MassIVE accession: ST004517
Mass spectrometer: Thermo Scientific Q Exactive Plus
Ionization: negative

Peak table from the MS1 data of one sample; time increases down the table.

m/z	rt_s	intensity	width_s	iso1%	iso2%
361.239	808	2.1e5	3	25	-
745.180	808	1.4e5	4	33	-
313.145	808	9.1e4	2	-	-
715.129	808	8.4e4	4	-	-
738.175	809	3.6e5	3	27	-
303.218	809	2.3e5	3	-	-
469.257	809	1.9e5	5	24	-
716.155	809	1.8e5	3	-	-
499.310	809	1.8e5	6	32	-
271.228	809	9.2e4	4	-	-
247.170	809	7.3e5	3	18	-
243.197	809	7.0e5	3	16	-
699.164	809	5.5e5	3	-	-
144.923	809	4.4e5	22	-	-
84.009	809	3.9e5	3	-	-
405.265	809	1.6e5	3	29	-
436.283	810	8.9e5	4	23	-
789.193	810	8.4e5	4	27	5
828.205	810	4.1e5	4	31	-
347.244	810	2.9e5	3	21	-
806.184	810	2.4e5	4	-	-
564.373	810	1.3e5	3	35	-
809.216	810	9.8e4	7	-	-
293.212	810	8.8e4	8	18	-
391.270	811	2.5e5	3	-	-
435.297	811	1.6e5	3	-	-
566.347	811	9.9e4	4	-	-
479.322	811	9.0e4	3	-	-
853.232	812	5.0e5	3	27	-
763.199	812	3.1e5	3	-	-
683.386	812	3.0e5	4	39	-
802.211	812	2.7e5	3	-	-
892.245	812	2.3e5	4	31	-
466.294	812	1.6e5	5	-	-
780.190	812	1.5e5	3	-	-
870.223	812	1.3e5	4	31	-
495.279	812	8.7e4	10	29	-
597.133	812	4.7e5	3	21	6
508.356	812	1.7e5	38	31	-
537.328	812	1.4e5	3	24	-
636.143	812	1.2e5	5	-	-
399.286	812	9.7e4	4	-	-
313.238	812	7.8e4	4	-	-
460.307	813	6.3e5	3	28	-
373.045	813	3.5e5	4	32	-
307.122	813	2.8e5	4	12	-
917.248	813	2.6e5	4	35	-
827.213	813	2.2e5	3	-	-
866.250	813	2.1e5	3	-	-
443.313	813	1.6e5	4	-	-
404.302	813	1.5e5	3	-	-
956.243	813	1.2e5	4	-	-
844.229	813	1.2e5	3	-	-
934.239	813	7.6e4	4	-	-
343.285	814	3.6e5	3	-	-
276.197	814	1.4e5	3	-	-
542.324	814	1.2e5	6	-	-
419.051	814	8.1e4	3	-	-
661.145	815	7.5e5	4	24	-
481.299	815	5.1e5	7	32	5
365.231	815	5.0e5	4	22	-
700.156	815	2.8e5	4	-	-
981.246	815	1.7e5	3	34	-
930.267	815	1.6e5	2	37	-
891.254	815	1.5e5	2	-	-
678.135	815	1.5e5	4	-	-
433.219	815	1.3e5	4	24	-
908.246	815	8.5e4	2	-	-
522.284	815	8.3e4	5	22	-
562.375	816	1.3e5	4	39	-
372.275	816	1.2e5	4	24	-
538.179	816	4.6e5	3	39	15
435.151	816	1.5e5	3	35	12
84.008	816	1.4e5	6	-	-
1045.261	816	8.2e4	3	31	-
817.577	816	7.7e4	8	-	-
725.157	817	9.4e5	3	27	4
764.191	817	4.2e5	4	26	5
523.364	817	4.2e5	6	34	-
742.148	817	1.9e5	4	27	-
366.265	817	1.8e5	2	21	-
955.252	817	9.3e4	2	-	-
284.223	817	8.6e4	3	-	-
994.264	817	8.0e4	2	-	-
285.244	817	1.2e5	3	-	-
234.150	818	1.8e5	3	-	-
709.039	818	9.7e4	5	-	-
789.193	819	5.6e5	3	26	4
466.294	819	4.9e5	3	24	-
828.205	819	2.9e5	4	26	8
806.184	819	1.5e5	4	28	-
505.302	819	1.2e5	3	-	-
571.289	819	4.3e5	6	27	12
219.984	819	1.4e5	46	-	-
419.280	819	7.7e4	3	-	-
462.299	820	2.9e5	4	25	-
853.232	820	4.4e5	4	29	5
892.245	820	2.3e5	4	33	-
180.973	820	2.0e5	50	-	-
870.223	820	1.5e5	3	26	-
